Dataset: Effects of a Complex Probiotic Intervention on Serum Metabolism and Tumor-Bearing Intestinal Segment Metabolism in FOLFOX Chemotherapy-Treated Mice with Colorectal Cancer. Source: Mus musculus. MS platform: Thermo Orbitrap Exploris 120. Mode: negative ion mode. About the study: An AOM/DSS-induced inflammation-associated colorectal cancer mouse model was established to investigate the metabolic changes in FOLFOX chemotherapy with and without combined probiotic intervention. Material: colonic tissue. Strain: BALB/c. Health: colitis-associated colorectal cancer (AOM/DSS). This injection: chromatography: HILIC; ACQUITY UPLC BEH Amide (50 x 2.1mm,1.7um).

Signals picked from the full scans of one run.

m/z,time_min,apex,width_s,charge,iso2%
369.006,0.93,1.5e5,5,-,-
114.056,0.93,1.5e5,7,-,-
584.223,0.93,1.3e5,4,-,-
579.328,0.94,3.4e5,5,1,-
378.081,0.94,3.3e5,11,-,-
595.302,0.94,2.3e5,5,-,-
357.081,0.94,2.0e5,5,-,-
549.305,0.94,1.8e5,3,-,-
145.050,0.94,1.6e5,7,-,-
363.216,0.94,1.5e5,7,-,-
469.294,0.94,1.4e5,5,-,-
375.183,0.94,1.4e5,7,-,-
568.251,0.94,1.4e5,3,-,-
121.065,0.95,1.4e6,5,-,-
155.001,0.95,1.2e6,25,-,-
247.058,0.95,1.1e6,6,1,-
187.037,0.95,7.2e5,6,-,-
356.097,0.95,6.6e5,5,-,-
361.052,0.95,5.4e5,5,-,-
339.070,0.95,5.1e5,5,-,-
331.117,0.95,5.1e5,3,-,-
250.032,0.95,4.7e5,5,-,-
263.032,0.95,4.6e5,6,-,-
225.076,0.95,4.1e5,7,-,-
377.027,0.95,4.0e5,5,-,-
261.043,0.95,3.8e5,5,-,-
353.099,0.95,3.5e5,4,-,-
369.073,0.95,2.5e5,3,-,-
119.050,0.95,1.9e5,6,-,-
203.011,0.96,6.1e5,6,-,-
315.107,0.96,4.9e5,7,-,-
266.006,0.96,2.4e5,5,-,-
368.133,0.96,2.3e5,4,-,-
351.055,0.96,1.7e5,15,-,-
394.053,0.96,1.7e5,3,-,-
343.102,0.96,1.6e5,5,-,-
240.035,0.96,1.4e5,10,-,-
376.087,0.97,3.2e5,5,-,-
413.055,0.97,2.8e5,11,-,-
594.363,0.97,1.7e5,4,-,-
